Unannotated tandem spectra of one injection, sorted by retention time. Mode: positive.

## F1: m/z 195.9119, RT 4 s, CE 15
118.922 ... 1000
139.968 ... 967
167.980 ... 967
162.974 ... 900
105.070 ... 867
156.962 ... 800
102.943 ... 767
129.901 ... 667
150.914 ... 633
174.973 ... 625
136.930 ... 600
135.956 ... 593
138.965 ... 500
131.074 ... 467

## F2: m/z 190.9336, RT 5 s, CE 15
139.015 ... 1000
132.906 ... 475
132.976 ... 375
105.981 ... 288
125.027 ... 213
133.907 ... 210
109.076 ... 188
110.072 ... 188
113.951 ... 188
135.091 ... 175

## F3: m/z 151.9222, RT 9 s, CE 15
113.964 ... 1000

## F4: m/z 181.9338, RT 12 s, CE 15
103.038 ... 1000
124.050 ... 492

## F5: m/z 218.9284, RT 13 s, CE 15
174.900 ... 1000
128.064 ... 809
133.912 ... 809
135.082 ... 766
118.922 ... 484
145.064 ... 483
156.891 ... 445
130.980 ... 404
136.930 ... 340
116.931 ... 335
120.959 ... 319
132.904 ... 319
196.990 ... 319
130.928 ... 298

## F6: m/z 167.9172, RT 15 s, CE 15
152.061 ... 1000
134.941 ... 818
104.957 ... 765
130.968 ... 727

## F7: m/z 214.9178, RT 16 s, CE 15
145.950 ... 1000
118.921 ... 786
148.048 ... 786
153.141 ... 786
123.937 ... 750
132.898 ... 670
116.933 ... 601
156.889 ... 536
137.978 ... 500

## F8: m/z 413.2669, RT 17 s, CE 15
349.779 ... 1000
199.905 ... 753
303.796 ... 675
248.831 ... 493
267.851 ... 492
190.849 ... 480
227.013 ... 428
201.107 ... 416
281.810 ... 377
317.779 ... 377
201.840 ... 364
289.795 ... 364
311.834 ... 364
358.882 ... 325

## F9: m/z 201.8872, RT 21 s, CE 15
102.947 ... 1000
167.916 ... 914
148.116 ... 657
179.015 ... 543
149.906 ... 400

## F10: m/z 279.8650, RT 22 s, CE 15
209.873 ... 1000
183.840 ... 482
198.933 ... 446
219.058 ... 422
212.887 ... 385
173.052 ... 337
106.064 ... 313
204.832 ... 313
227.890 ... 313
132.905 ... 286
157.899 ... 277
182.913 ... 277
245.873 ... 265
201.044 ... 265

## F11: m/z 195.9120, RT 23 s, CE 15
153.928 ... 1000
120.952 ... 845
156.974 ... 791
192.824 ... 629
134.941 ... 581
138.962 ... 438
133.127 ... 434
118.965 ... 433
120.943 ... 419
183.188 ... 337
104.960 ... 335
138.966 ... 288
156.964 ... 242

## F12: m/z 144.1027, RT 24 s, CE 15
144.107 ... 1000
144.101 ... 447

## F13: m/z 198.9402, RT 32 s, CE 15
112.921 ... 1000
140.918 ... 896
114.939 ... 586
130.933 ... 569
102.951 ... 535
138.966 ... 500
113.113 ... 483
112.931 ... 431
136.978 ... 362
178.941 ... 361
161.922 ... 328
109.962 ... 310
172.975 ... 310
108.964 ... 276

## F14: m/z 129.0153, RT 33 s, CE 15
112.923 ... 1000
113.964 ... 214

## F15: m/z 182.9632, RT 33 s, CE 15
140.917 ... 1000
126.974 ... 705
134.973 ... 339
112.925 ... 287
137.985 ... 287
124.973 ... 278
140.989 ... 261
124.940 ... 244
160.935 ... 217
140.866 ... 139
130.932 ... 122

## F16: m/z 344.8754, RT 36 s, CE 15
220.873 ... 1000
214.918 ... 937
140.919 ... 642
164.919 ... 638
164.924 ... 479
198.942 ... 311
311.323 ... 307
337.009 ... 307
176.885 ... 276
192.882 ... 248
170.929 ... 240
204.900 ... 237
224.926 ... 228
158.934 ... 196

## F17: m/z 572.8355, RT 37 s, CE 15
212.842 ... 1000
196.871 ... 743
306.853 ... 727
164.922 ... 701
368.819 ... 584
338.799 ... 539
344.815 ... 448
554.697 ... 395
164.931 ... 383
196.880 ... 328
322.824 ... 321
214.840 ... 270
506.673 ... 267
504.730 ... 266

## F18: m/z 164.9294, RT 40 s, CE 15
105.044 ... 1000
126.959 ... 706

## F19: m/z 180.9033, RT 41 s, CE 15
110.058 ... 1000
125.001 ... 447
136.727 ... 404

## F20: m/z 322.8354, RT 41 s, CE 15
182.061 ... 1000
166.085 ... 436
283.209 ... 369
180.894 ... 321
222.013 ... 321
182.053 ... 281
180.907 ... 273
235.071 ... 265
166.080 ... 263
127.006 ... 249
308.080 ... 241
137.959 ... 233
307.896 ... 225
167.025 ... 209

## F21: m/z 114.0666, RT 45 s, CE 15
114.068 ... 1000

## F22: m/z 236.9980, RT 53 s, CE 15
144.102 ... 1000
196.097 ... 938
191.074 ... 818
213.161 ... 764
175.936 ... 655
134.956 ... 600
145.006 ... 600
118.919 ... 563
194.119 ... 563
122.048 ... 527
110.990 ... 473
110.026 ... 472
220.100 ... 455
105.056 ... 418

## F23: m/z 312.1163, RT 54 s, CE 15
213.053 ... 1000
106.982 ... 734
264.084 ... 724
200.035 ... 434
308.170 ... 434
153.050 ... 412
140.030 ... 401
136.042 ... 379
174.906 ... 379
103.944 ... 367
209.827 ... 356
219.025 ... 356
183.970 ... 345
116.999 ... 344

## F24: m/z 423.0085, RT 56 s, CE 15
124.991 ... 1000
168.980 ... 507
230.983 ... 233
122.976 ... 217
150.969 ... 188
231.089 ... 176
126.974 ... 159
106.981 ... 156
226.955 ... 152
190.845 ... 147
193.961 ... 145
110.974 ... 142
136.934 ... 133
140.987 ... 130

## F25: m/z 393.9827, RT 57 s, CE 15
155.952 ... 1000
218.081 ... 227
351.680 ... 206
145.967 ... 187
140.963 ... 184
223.964 ... 175
275.957 ... 175
101.979 ... 171
304.087 ... 158
129.100 ... 154
149.963 ... 154
382.056 ... 154
174.161 ... 149
270.123 ... 149

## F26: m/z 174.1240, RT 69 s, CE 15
174.125 ... 1000
108.056 ... 438
110.977 ... 281
118.921 ... 281
122.058 ... 158
132.047 ... 158
158.059 ... 130
114.057 ... 116
130.067 ... 103
140.108 ... 103
135.014 ... 96

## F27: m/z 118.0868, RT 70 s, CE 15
106.066 ... 1000

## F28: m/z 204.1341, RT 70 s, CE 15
167.032 ... 1000
158.126 ... 708
156.068 ... 689
138.963 ... 667
184.991 ... 621
158.131 ... 603
122.061 ... 578
124.077 ... 578
119.012 ... 539
188.094 ... 511
115.062 ... 467
118.064 ... 422
161.041 ... 422
116.933 ... 400

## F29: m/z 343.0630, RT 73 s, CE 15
167.033 ... 1000
136.931 ... 635
151.910 ... 545
132.908 ... 477
327.139 ... 459
152.068 ... 447
231.050 ... 447
253.991 ... 424
171.004 ... 412
226.967 ... 412
118.990 ... 400
129.014 ... 400
232.952 ... 400
118.981 ... 388

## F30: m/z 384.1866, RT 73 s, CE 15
252.074 ... 1000
162.077 ... 816
188.058 ... 589
110.071 ... 415
156.077 ... 388
136.065 ... 386
234.064 ... 323
253.071 ... 282
164.081 ... 228
121.050 ... 182
192.052 ... 167
163.081 ... 155
162.068 ... 150
218.843 ... 143

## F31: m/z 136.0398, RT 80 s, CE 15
110.060 ... 1000
119.039 ... 547
117.044 ... 483
102.092 ... 312
110.034 ... 312
124.033 ... 297
123.066 ... 250

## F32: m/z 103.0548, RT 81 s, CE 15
103.055 ... 1000
102.045 ... 517

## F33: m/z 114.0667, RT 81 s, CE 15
108.689 ... 1000

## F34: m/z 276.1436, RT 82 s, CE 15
201.045 ... 1000
276.147 ... 942
191.016 ... 655
144.104 ... 538
210.011 ... 444
149.998 ... 427
151.089 ... 350
230.141 ... 338
113.099 ... 325
191.011 ... 300
213.014 ... 282
138.057 ... 273
201.118 ... 239
213.062 ... 239

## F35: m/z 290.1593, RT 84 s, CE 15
177.990 ... 1000
206.987 ... 980
148.932 ... 905
148.005 ... 667
189.040 ... 667
167.987 ... 651
131.017 ... 619
130.872 ... 571
128.968 ... 492
144.104 ... 460
213.061 ... 460
284.805 ... 460
118.979 ... 457
158.081 ... 444

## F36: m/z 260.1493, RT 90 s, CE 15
260.152 ... 1000
192.888 ... 692
110.036 ... 539
114.065 ... 517
132.905 ... 513
250.171 ... 513
185.095 ... 423
180.962 ... 397
144.102 ... 396
139.958 ... 384
213.069 ... 372
135.997 ... 333
156.891 ... 333
174.996 ... 333

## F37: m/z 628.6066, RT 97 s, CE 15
545.617 ... 1000
433.779 ... 956
449.082 ... 765
400.977 ... 721
110.070 ... 659
230.065 ... 632
448.052 ... 588
513.323 ... 588
555.184 ... 588
334.114 ... 574
388.108 ... 574
339.065 ... 544
403.995 ... 544
431.196 ... 544

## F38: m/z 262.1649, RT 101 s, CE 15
262.161 ... 1000
107.052 ... 884
218.134 ... 859
150.058 ... 817
111.013 ... 774
142.095 ... 761
145.050 ... 747
119.061 ... 718
200.116 ... 718
144.104 ... 704
171.066 ... 605
148.039 ... 578
174.021 ... 578
174.057 ... 578

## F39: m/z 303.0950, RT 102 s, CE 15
303.092 ... 1000
110.071 ... 804
129.081 ... 486
173.043 ... 477
119.017 ... 410
109.077 ... 402
164.005 ... 385
198.081 ... 385
160.992 ... 377
164.081 ... 368
132.104 ... 352
228.832 ... 344
137.096 ... 335
159.064 ... 335

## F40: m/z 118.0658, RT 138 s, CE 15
118.066 ... 1000
106.070 ... 62

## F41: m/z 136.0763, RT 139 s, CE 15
124.055 ... 1000
105.036 ... 872
119.047 ... 615

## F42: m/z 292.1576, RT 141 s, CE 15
292.158 ... 1000
174.022 ... 250
144.102 ... 249
130.085 ... 208
137.058 ... 179
176.960 ... 112
136.078 ... 106
113.073 ... 99
149.027 ... 93
161.993 ... 91
104.961 ... 89
144.013 ... 76
209.140 ... 76
274.142 ... 76

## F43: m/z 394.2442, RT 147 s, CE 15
221.078 ... 1000
219.065 ... 664
132.048 ... 337
167.038 ... 262
219.098 ... 249
121.063 ... 240
231.102 ... 202
189.046 ... 198
313.964 ... 198
100.076 ... 184
191.056 ... 180
200.003 ... 176
118.974 ... 172
314.137 ... 169

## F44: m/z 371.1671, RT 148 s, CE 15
197.113 ... 1000
114.066 ... 917
188.001 ... 917
329.186 ... 854
142.068 ... 823
122.062 ... 812
171.024 ... 698
353.136 ... 698
152.072 ... 615
171.012 ... 615
177.055 ... 564
106.065 ... 542
214.068 ... 542
210.981 ... 510

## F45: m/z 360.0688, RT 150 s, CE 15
128.004 ... 1000
281.133 ... 809
305.157 ... 809
144.044 ... 794
299.092 ... 765
141.023 ... 750
349.740 ... 721
185.070 ... 691
304.102 ... 691
277.111 ... 676
167.061 ... 647
137.067 ... 618
160.076 ... 618
132.095 ... 617

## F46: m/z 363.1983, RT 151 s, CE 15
203.052 ... 1000
137.132 ... 932
322.039 ... 922
287.101 ... 828
163.072 ... 771
333.141 ... 766
343.143 ... 734
248.984 ... 719
105.070 ... 703
204.036 ... 688
248.018 ... 672
133.050 ... 656
171.121 ... 609
191.106 ... 594

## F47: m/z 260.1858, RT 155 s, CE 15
160.076 ... 1000
136.932 ... 836
144.044 ... 803
185.026 ... 697
201.113 ... 647
145.052 ... 623
188.073 ... 615
115.053 ... 574
120.073 ... 508
144.102 ... 467
145.101 ... 451
206.957 ... 377
204.035 ... 369
161.060 ... 361

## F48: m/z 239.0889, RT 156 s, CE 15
168.078 ... 1000
167.074 ... 917
194.113 ... 783
180.046 ... 733
140.896 ... 650
129.069 ... 633
115.054 ... 617
108.100 ... 583
166.033 ... 583
154.063 ... 567
210.067 ... 567
215.118 ... 567
136.089 ... 533
145.982 ... 533

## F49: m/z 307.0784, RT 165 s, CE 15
147.984 ... 1000
163.007 ... 616
147.012 ... 323
226.969 ... 105
148.988 ... 80
165.992 ... 62
181.017 ... 62
165.023 ... 52
164.009 ... 33
148.015 ... 33
163.168 ... 24
167.975 ... 22

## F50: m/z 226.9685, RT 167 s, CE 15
147.983 ... 1000
132.006 ... 177
147.031 ... 162
149.905 ... 128
173.021 ... 118
195.035 ... 116
152.042 ... 95
165.997 ... 85
184.023 ... 85
116.065 ... 78
142.083 ... 78
165.041 ... 78
146.076 ... 76
131.846 ... 71

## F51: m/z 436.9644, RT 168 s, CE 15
166.055 ... 1000
210.045 ... 718
232.989 ... 707
190.021 ... 597
219.084 ... 573
236.015 ... 545
226.971 ... 500
149.028 ... 418
147.082 ... 409
245.087 ... 382
287.922 ... 373
243.093 ... 364
276.973 ... 364
233.986 ... 354

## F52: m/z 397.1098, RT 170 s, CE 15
223.094 ... 1000
203.071 ... 750
221.077 ... 667
221.082 ... 636
284.015 ... 478
160.054 ... 365
178.091 ... 303
196.021 ... 292
133.063 ... 287
167.964 ... 281
193.079 ... 281
307.178 ... 253
166.057 ... 242
190.976 ... 230

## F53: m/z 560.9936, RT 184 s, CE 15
235.080 ... 1000
149.023 ... 982
372.197 ... 927
387.089 ... 894
199.961 ... 836
211.064 ... 834
276.174 ... 818
468.293 ... 800
235.147 ... 746
369.208 ... 746
503.978 ... 727
173.130 ... 709
334.163 ... 655
368.823 ... 636

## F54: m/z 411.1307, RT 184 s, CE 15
298.049 ... 1000
334.101 ... 730
237.089 ... 670
202.132 ... 650
277.121 ... 630
109.068 ... 610
235.098 ... 590
249.031 ... 520
147.114 ... 500
184.033 ... 500
352.110 ... 470
118.073 ... 450
231.104 ... 430
274.288 ... 420

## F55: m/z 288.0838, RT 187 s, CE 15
215.125 ... 1000
142.076 ... 156
216.128 ... 156
246.108 ... 92
200.008 ... 87
169.059 ... 86
190.982 ... 76
191.070 ... 76
247.062 ... 76
200.075 ... 71
133.066 ... 55
134.138 ... 55
153.072 ... 55
173.062 ... 55

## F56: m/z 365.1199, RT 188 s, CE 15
193.120 ... 1000
191.107 ... 581
150.915 ... 249
233.148 ... 247
162.095 ... 244
267.087 ... 236
251.018 ... 224
145.981 ... 215
231.097 ... 215
324.109 ... 211
248.176 ... 206
215.075 ... 198
239.082 ... 181
281.053 ... 181

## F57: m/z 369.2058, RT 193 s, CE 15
369.203 ... 1000
193.119 ... 862
248.092 ... 424
195.140 ... 338
266.063 ... 338
198.049 ... 324
148.087 ... 309
109.099 ... 295
221.081 ... 295
250.141 ... 295
291.327 ... 288
210.032 ... 281
255.021 ... 281
258.039 ... 273

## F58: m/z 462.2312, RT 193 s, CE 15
462.227 ... 1000
289.145 ... 861
457.982 ... 655
289.137 ... 591
267.111 ... 492
155.083 ... 457
337.040 ... 405
149.007 ... 397
367.072 ... 397
207.032 ... 388
216.144 ... 379
288.121 ... 379
229.052 ... 371
185.136 ... 345

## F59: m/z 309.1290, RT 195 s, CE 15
309.128 ... 1000
209.873 ... 424
250.900 ... 140
192.870 ... 82
227.889 ... 81
209.865 ... 60
237.110 ... 53
251.898 ... 53
210.879 ... 50
227.879 ... 45
105.071 ... 43
269.131 ... 43
229.895 ... 42
185.099 ... 40

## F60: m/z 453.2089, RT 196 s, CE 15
278.172 ... 1000
277.140 ... 874
340.812 ... 813
414.269 ... 787
396.173 ... 760
277.177 ... 747
156.995 ... 720
217.032 ... 707
305.136 ... 693
379.362 ... 680
453.206 ... 667
237.079 ... 640
195.040 ... 613
296.985 ... 613

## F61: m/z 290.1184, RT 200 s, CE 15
219.082 ... 1000
121.067 ... 941
130.067 ... 841
166.077 ... 801
229.142 ... 801
190.884 ... 721
235.091 ... 701
105.072 ... 661
203.086 ... 641
257.961 ... 641
190.908 ... 621
105.963 ... 601
203.848 ... 601
207.981 ... 601

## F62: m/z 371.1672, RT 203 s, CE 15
199.022 ... 1000
195.137 ... 712
196.138 ... 667
193.055 ... 644
337.313 ... 529
162.010 ... 506
272.081 ... 494
270.966 ... 483
250.096 ... 471
272.795 ... 460
174.020 ... 448
340.967 ... 437
295.088 ... 425
128.895 ... 402

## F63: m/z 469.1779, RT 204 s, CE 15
295.187 ... 1000
469.177 ... 649
293.172 ... 452
295.152 ... 333
297.168 ... 261
225.042 ... 241
293.144 ... 238
451.163 ... 234
107.057 ... 208
231.105 ... 195
294.077 ... 191
161.026 ... 182
293.040 ... 181
251.167 ... 178

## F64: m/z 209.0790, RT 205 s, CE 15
181.085 ... 1000
153.093 ... 825
132.908 ... 778
109.063 ... 697
122.095 ... 635
120.954 ... 619
149.908 ... 513
195.112 ... 492
135.030 ... 460
181.017 ... 444
152.981 ... 413
179.084 ... 413
153.066 ... 412
175.042 ... 381

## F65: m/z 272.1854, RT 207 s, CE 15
191.939 ... 1000
178.934 ... 791
189.028 ... 742
220.992 ... 726
162.058 ... 677
230.118 ... 661
171.000 ... 629
144.105 ... 609
212.874 ... 597
135.046 ... 581
175.004 ... 564
191.004 ... 564
247.101 ... 564
148.006 ... 452

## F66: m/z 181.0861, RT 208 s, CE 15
120.082 ... 1000
122.057 ... 792
166.075 ... 592
168.094 ... 571
169.059 ... 490
166.090 ... 408
108.031 ... 388
132.079 ... 367
116.050 ... 326
167.013 ... 326
127.053 ... 306
165.073 ... 306

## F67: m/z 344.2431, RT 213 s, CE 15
328.301 ... 1000
202.016 ... 932
204.066 ... 881
239.055 ... 813
283.142 ... 780
277.094 ... 695
209.066 ... 661
118.064 ... 624
283.048 ... 610
144.104 ... 609
167.034 ... 576
192.094 ... 576
148.923 ... 542
175.080 ... 542

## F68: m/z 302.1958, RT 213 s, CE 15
227.890 ... 1000
302.200 ... 952
166.088 ... 889
178.110 ... 889
169.065 ... 873
133.103 ... 872
184.054 ... 841
191.038 ... 793
177.049 ... 778
209.872 ... 778
245.090 ... 778
179.035 ... 762
257.086 ... 635
173.105 ... 603

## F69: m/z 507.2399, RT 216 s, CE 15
331.209 ... 1000
332.212 ... 195
507.242 ... 100
333.215 ... 37

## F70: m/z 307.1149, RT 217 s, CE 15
209.872 ... 1000
250.898 ... 418
231.110 ... 192
154.051 ... 159
210.875 ... 149
163.043 ... 143
176.083 ... 136
207.879 ... 113
136.062 ... 110
210.883 ... 110
204.907 ... 103
227.884 ... 100
102.049 ... 98
183.015 ... 98

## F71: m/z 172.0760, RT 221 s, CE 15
112.954 ... 1000
172.078 ... 648
105.003 ... 451
161.046 ... 394
131.084 ... 380
131.052 ... 320
156.090 ... 282
151.006 ... 268
153.021 ... 268
132.079 ... 211
158.068 ... 211

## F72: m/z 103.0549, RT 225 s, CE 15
103.055 ... 1000
102.046 ... 333

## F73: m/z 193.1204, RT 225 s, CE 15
168.996 ... 1000
107.050 ... 812
160.038 ... 791
105.146 ... 763
151.125 ... 674
112.968 ... 651
137.005 ... 512
168.880 ... 486
153.071 ... 465
119.084 ... 419
117.054 ... 349

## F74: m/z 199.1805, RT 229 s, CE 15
142.076 ... 1000
187.042 ... 797
156.094 ... 715
115.056 ... 674
183.096 ... 632
128.857 ... 511
146.070 ... 490
113.962 ... 467
112.924 ... 449
141.069 ... 388
118.919 ... 368
134.035 ... 327
129.071 ... 306
180.928 ... 306

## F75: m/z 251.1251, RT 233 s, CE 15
115.054 ... 1000
149.904 ... 952
193.049 ... 926
150.106 ... 794
143.083 ... 706
147.011 ... 647
157.100 ... 618
142.082 ... 603
148.924 ... 603
124.941 ... 544
143.890 ... 544
192.091 ... 544
181.055 ... 529
147.996 ... 485

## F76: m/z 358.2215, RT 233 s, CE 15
273.124 ... 1000
213.102 ... 805
255.114 ... 627
283.111 ... 528
199.124 ... 413
301.118 ... 339
200.094 ... 270
273.118 ... 244
169.076 ... 228
185.111 ... 215
199.087 ... 197
241.096 ... 186
301.124 ... 174
271.104 ... 169

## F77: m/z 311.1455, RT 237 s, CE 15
209.875 ... 1000
311.148 ... 483
210.888 ... 320
210.873 ... 261
206.002 ... 216
211.871 ... 191
154.004 ... 179
240.812 ... 165
250.903 ... 148
230.948 ... 136
173.065 ... 134
141.056 ... 122
228.883 ... 114
155.953 ... 108

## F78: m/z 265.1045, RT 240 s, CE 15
146.071 ... 1000
120.082 ... 864
236.027 ... 803
151.924 ... 773
169.078 ... 682
143.085 ... 621
207.066 ... 576
197.084 ... 567
148.061 ... 530
134.913 ... 515
135.043 ... 485
204.081 ... 485
148.125 ... 470
161.024 ... 470

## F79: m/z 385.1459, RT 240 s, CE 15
176.966 ... 1000
303.910 ... 971
171.956 ... 721
368.213 ... 721
309.078 ... 676
117.075 ... 618
139.040 ... 574
183.010 ... 574
261.193 ... 574
169.927 ... 544
177.026 ... 515
323.153 ... 515
369.139 ... 500
217.036 ... 500

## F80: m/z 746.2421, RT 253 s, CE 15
315.125 ... 1000
475.187 ... 902
293.146 ... 797
309.115 ... 742
316.131 ... 742
699.241 ... 728
292.073 ... 550
262.992 ... 536
302.103 ... 522
304.155 ... 508
427.211 ... 495
446.071 ... 495
555.240 ... 495
118.156 ... 453

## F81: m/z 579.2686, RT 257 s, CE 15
265.125 ... 1000
390.093 ... 660
405.120 ... 421
315.114 ... 304
445.687 ... 263
403.120 ... 258
333.151 ... 253
263.105 ... 186
274.145 ... 186
438.158 ... 186
447.167 ... 186
310.178 ... 167
419.253 ... 167
351.179 ... 163

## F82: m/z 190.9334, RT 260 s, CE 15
130.073 ... 1000
162.913 ... 724
132.904 ... 702
105.071 ... 681
104.057 ... 616
115.055 ... 596
144.091 ... 596
150.916 ... 575
110.977 ... 511
119.086 ... 489
117.071 ... 447
103.055 ... 362
100.018 ... 298

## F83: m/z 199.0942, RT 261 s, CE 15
118.072 ... 1000
145.105 ... 944
128.062 ... 859
120.956 ... 833
158.965 ... 806
183.078 ... 806
188.049 ... 750
147.119 ... 722
161.063 ... 722
141.071 ... 687
167.073 ... 666
131.050 ... 583
132.091 ... 556
132.057 ... 528

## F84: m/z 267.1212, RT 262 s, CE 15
115.054 ... 1000
220.959 ... 977
149.099 ... 955
149.909 ... 909
155.079 ... 909
225.168 ... 909
225.121 ... 864
133.064 ... 795
173.030 ... 795
210.880 ... 795
206.116 ... 727
167.034 ... 614
132.052 ... 568
182.939 ... 568

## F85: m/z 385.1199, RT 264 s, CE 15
119.087 ... 1000
227.087 ... 969
191.073 ... 938
109.102 ... 861
174.901 ... 846
256.029 ... 815
110.977 ... 812
319.152 ... 692
345.128 ... 677
149.132 ... 662
123.012 ... 646
253.075 ... 646
110.098 ... 631
209.080 ... 620

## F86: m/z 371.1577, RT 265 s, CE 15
194.124 ... 1000
193.120 ... 905
371.157 ... 712
199.023 ... 290
260.845 ... 226
215.105 ... 200
217.035 ... 167
200.028 ... 155
173.006 ... 151
195.124 ... 138
179.014 ... 117
221.082 ... 100
281.885 ... 98
179.039 ... 93

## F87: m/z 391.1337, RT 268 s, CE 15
391.134 ... 1000
283.192 ... 576
215.104 ... 538
149.022 ... 500
375.213 ... 398
215.048 ... 390
134.097 ... 373
317.121 ... 356
261.988 ... 322
165.093 ... 313
210.875 ... 305
158.060 ... 297
378.938 ... 297
181.905 ... 271

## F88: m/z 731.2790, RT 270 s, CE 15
595.309 ... 1000
178.025 ... 716
629.625 ... 625
410.121 ... 511
535.953 ... 511
388.009 ... 500
654.617 ... 466
499.783 ... 432
195.028 ... 409
437.788 ... 375
544.312 ... 375
555.231 ... 360
248.092 ... 352
625.152 ... 352

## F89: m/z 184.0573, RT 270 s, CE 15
137.047 ... 1000
131.049 ... 697
128.066 ... 591
140.922 ... 452
131.085 ... 394
104.928 ... 379
106.066 ... 333
107.051 ... 303
159.104 ... 258
149.907 ... 227
120.994 ... 212

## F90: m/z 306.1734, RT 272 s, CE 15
209.874 ... 1000
227.884 ... 246
250.898 ... 185
165.128 ... 123
156.889 ... 118
207.878 ... 116
192.870 ... 98
166.087 ... 90
210.881 ... 76
244.112 ... 66
225.079 ... 62
106.033 ... 61
193.125 ... 52
119.085 ... 51

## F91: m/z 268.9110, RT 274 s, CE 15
190.073 ... 1000
182.056 ... 981
230.876 ... 981
184.942 ... 830
210.883 ... 735
216.014 ... 585
190.863 ... 566
196.090 ... 566
245.098 ... 547
251.083 ... 547
132.907 ... 537
166.933 ... 528
187.147 ... 509
189.022 ... 509

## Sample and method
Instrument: Waters SYNAPT G2-S
